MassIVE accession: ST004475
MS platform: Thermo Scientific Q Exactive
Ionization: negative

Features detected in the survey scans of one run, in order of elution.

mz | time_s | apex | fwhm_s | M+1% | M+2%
461.312 | 71 | 1.1e5 | 5 | - | -
404.301 | 71 | 1.0e5 | 3 | - | -
252.073 | 71 | 9.8e4 | 6 | - | -
421.244 | 71 | 9.0e4 | 7 | - | -
374.477 | 71 | 8.0e4 | 3 | - | -
433.976 | 71 | 7.5e4 | 3 | - | -
315.058 | 72 | 3.2e5 | 5 | - | -
321.174 | 72 | 2.9e5 | 4 | - | -
666.452 | 72 | 2.7e5 | 3 | - | -
816.575 | 72 | 2.0e5 | 3 | - | -
432.221 | 72 | 2.0e5 | 2 | - | -
299.081 | 72 | 1.7e5 | 5 | - | -
249.150 | 72 | 1.6e5 | 8 | - | -
237.150 | 72 | 1.3e5 | 3 | - | -
635.492 | 72 | 1.2e5 | 3 | - | -
374.013 | 72 | 8.1e4 | 3 | - | -
652.436 | 72 | 3.2e5 | 3 | - | -
309.280 | 72 | 2.3e5 | 3 | - | -
359.187 | 72 | 1.5e5 | 2 | - | -
273.127 | 72 | 1.4e5 | 2 | - | -
301.006 | 73 | 3.2e5 | 4 | - | -
377.004 | 73 | 2.7e5 | 3 | - | -
223.134 | 73 | 2.4e5 | 15 | - | -
343.286 | 73 | 2.3e5 | 2 | - | -
358.994 | 73 | 2.2e5 | 3 | - | -
339.291 | 73 | 2.1e5 | 2 | - | -
611.525 | 73 | 2.0e5 | 2 | - | -
607.461 | 73 | 1.3e5 | 2 | - | -
578.346 | 73 | 3.6e5 | 3 | - | -
241.217 | 73 | 3.6e5 | 3 | - | -
221.155 | 73 | 2.3e5 | 13 | - | -
314.216 | 73 | 1.7e5 | 2 | - | -
369.301 | 73 | 1.6e5 | 3 | - | -
436.245 | 73 | 1.5e5 | 10 | - | -
307.195 | 73 | 1.4e5 | 8 | - | -
363.202 | 73 | 1.3e5 | 7 | - | -
393.213 | 73 | 1.1e5 | 6 | - | -
196.011 | 73 | 1.0e5 | 9 | - | -
299.202 | 74 | 3.3e5 | 5 | - | -
313.239 | 74 | 2.5e5 | 5 | - | -
